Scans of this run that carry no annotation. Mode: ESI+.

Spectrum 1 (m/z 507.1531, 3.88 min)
mz  RA
160.0423  100
144.0433  79
186.0543  76
243.0745  42
114.0376  21
287.0498  21
317.0435  19
277.0470  16
215.0815  16
330.1133  11

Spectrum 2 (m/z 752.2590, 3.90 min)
mz  RA
376.1312  100
174.0572  77
160.0415  47
420.1210  25
377.1338  22
186.0537  13
128.0515  13
203.0806  12
244.1073  11
144.0431  10

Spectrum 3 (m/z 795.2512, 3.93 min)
mz  RA
376.1313  100
174.0572  77
160.0415  34
377.1344  22
420.1223  18
128.0513  11
203.0804  11
186.0536  11
144.0435  10
244.1069  10

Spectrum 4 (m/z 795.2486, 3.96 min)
mz  RA
376.1320  100
174.0575  87
160.0421  23
377.1348  23
420.1205  15
128.0521  12
186.0541  11
203.0804  10
144.0421  10
244.1079  9

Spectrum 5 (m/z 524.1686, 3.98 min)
mz  RA
144.0429  100
160.0406  71
186.0535  49
287.0458  42
402.1109  34
228.0718  17
243.0719  17
145.0469  14
329.1124  12
114.0366  11

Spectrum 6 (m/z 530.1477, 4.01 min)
mz  RA
250.0709  100
336.1063  89
267.0719  81
249.0644  42
354.1177  41
251.0754  26
285.0823  19
268.0783  15
127.0350  14
160.0400  12

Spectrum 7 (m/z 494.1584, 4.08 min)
mz  RA
144.0432  100
160.0415  81
186.0540  45
287.0477  42
317.1123  24
402.1114  23
228.0761  21
114.0359  18
245.0373  13
243.0753  12

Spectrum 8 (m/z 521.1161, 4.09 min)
mz  RA
269.0779  100
144.0429  94
227.0681  65
186.0530  40
270.0848  38
226.0965  37
341.1366  31
243.0770  30
228.0759  26
151.9824  18

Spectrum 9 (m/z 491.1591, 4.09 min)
mz  RA
144.0432  100
160.0416  84
186.0539  50
287.0477  46
402.1112  23
114.0358  23
228.0761  19
317.1122  19
243.0753  18
245.0361  13

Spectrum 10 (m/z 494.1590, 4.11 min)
mz  RA
144.0431  100
160.0420  71
186.0541  40
287.0475  36
228.0764  19
114.0360  18
402.1097  15
317.1125  14
245.0374  11
243.0763  9

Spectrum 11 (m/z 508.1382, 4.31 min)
mz  RA
160.0415  100
202.0483  40
217.0637  38
259.0522  34
144.0430  24
114.0349  18
161.0434  12
213.0638  11
228.0748  10
303.0441  10

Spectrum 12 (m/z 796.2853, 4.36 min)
mz  RA
160.0418  100
450.1320  82
418.1057  71
217.0630  44
291.0963  41
315.1333  28
283.1067  25
451.1355  21
259.0534  21
419.1081  16

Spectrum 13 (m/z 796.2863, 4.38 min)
mz  RA
160.0415  100
450.1320  74
418.1060  71
217.0633  45
291.0962  40
259.0528  24
315.1326  23
283.1084  21
345.1431  20
202.0484  17

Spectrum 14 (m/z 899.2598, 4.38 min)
mz  RA
160.0412  100
450.1336  98
418.1063  64
291.0959  43
217.0633  41
451.1365  23
259.0531  18
419.1075  15
232.0634  12
202.0496  12

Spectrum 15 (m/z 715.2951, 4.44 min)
mz  RA
337.1149  100
369.1413  58
338.1187  20
370.1441  13

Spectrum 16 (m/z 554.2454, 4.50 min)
mz  RA
554.2431  100
536.2400  17
151.0740  15
141.0196  8
537.2392  8
179.1048  7
393.1246  7
323.1121  7
455.2850  7
207.0260  6

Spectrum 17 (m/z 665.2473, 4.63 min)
mz  RA
315.1314  100
315.0987  74
233.0945  42
188.0679  40
316.1354  29
187.0842  27
205.0978  18
341.1168  17
316.1036  14
511.1970  13

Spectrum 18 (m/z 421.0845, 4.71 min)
mz  RA
144.0438  100
128.0506  34
160.0424  32
174.0567  24
186.0534  19
114.0360  16
182.0249  14
100.0365  13
243.0786  12
145.0443  11

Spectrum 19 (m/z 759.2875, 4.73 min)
mz  RA
759.2870  100
297.1227  60
583.2518  52
473.1563  30
741.2810  22
184.0706  19
742.2770  18
160.0409  17
584.2610  15
298.1300  14

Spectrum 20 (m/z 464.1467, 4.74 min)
mz  RA
313.1521  100
314.1572  31
160.0392  23
337.2476  15
239.1194  13
241.1321  10
227.1432  8
202.0464  8
209.1301  8
217.0579  8

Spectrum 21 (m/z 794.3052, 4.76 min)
mz  RA
160.0416  100
402.1097  49
434.1367  43
186.0537  25
275.1022  17
403.1112  15
287.0475  12
144.0412  12
232.0643  12
435.1402  10

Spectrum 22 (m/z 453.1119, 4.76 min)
mz  RA
144.0417  100
160.0412  86
277.0469  71
372.0876  46
378.1397  44
186.0550  27
259.0368  27
358.0701  26
394.0648  26
228.0759  24

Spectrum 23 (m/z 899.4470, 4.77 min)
mz  RA
434.1369  100
160.0415  89
402.1107  43
435.1397  22
275.1015  17
186.0538  12
232.0630  8
403.1135  8
161.0445  6
436.1378  6

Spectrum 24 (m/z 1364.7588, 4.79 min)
mz  RA
434.1371  100
435.1405  23
160.0419  17
436.1374  6
402.1117  5
430.2941  4
466.3153  4
275.1009  4

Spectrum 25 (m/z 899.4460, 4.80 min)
mz  RA
160.0412  100
434.1366  83
402.1111  44
275.1011  20
435.1410  19
186.0538  13
232.0622  10
403.1143  10
161.0442  8
144.0430  7

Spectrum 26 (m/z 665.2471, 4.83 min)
mz  RA
315.0974  100
315.1307  80
443.1428  59
529.2059  48
511.1921  46
188.0695  44
205.0968  38
233.0924  31
528.2015  30
172.0753  23

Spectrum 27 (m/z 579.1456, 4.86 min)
mz  RA
160.0415  100
243.0758  35
186.0538  31
114.0355  29
144.0425  27
235.0210  24
355.0744  16
179.0481  14
177.0312  11
287.0474  11

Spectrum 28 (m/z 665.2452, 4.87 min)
mz  RA
315.0965  100
315.1332  87
188.0690  68
443.1460  42
233.0924  31
205.0956  25
529.2063  23
511.1996  23
325.1173  23
333.1072  22

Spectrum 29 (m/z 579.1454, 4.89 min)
mz  RA
160.0419  100
538.2512  83
114.0359  58
235.0200  38
243.0759  36
179.0464  34
144.0421  30
186.0544  30
539.2528  26
161.0462  17

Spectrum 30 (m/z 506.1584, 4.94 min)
mz  RA
160.0419  100
144.0434  68
186.0547  28
287.0477  26
114.0351  18
402.1098  15
245.0380  13
228.0756  11
145.0459  10
243.0745  10

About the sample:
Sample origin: Homo sapiens
Mass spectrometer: maXis
This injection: material: plasma
Data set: S aureus infection biomarkers
Accession: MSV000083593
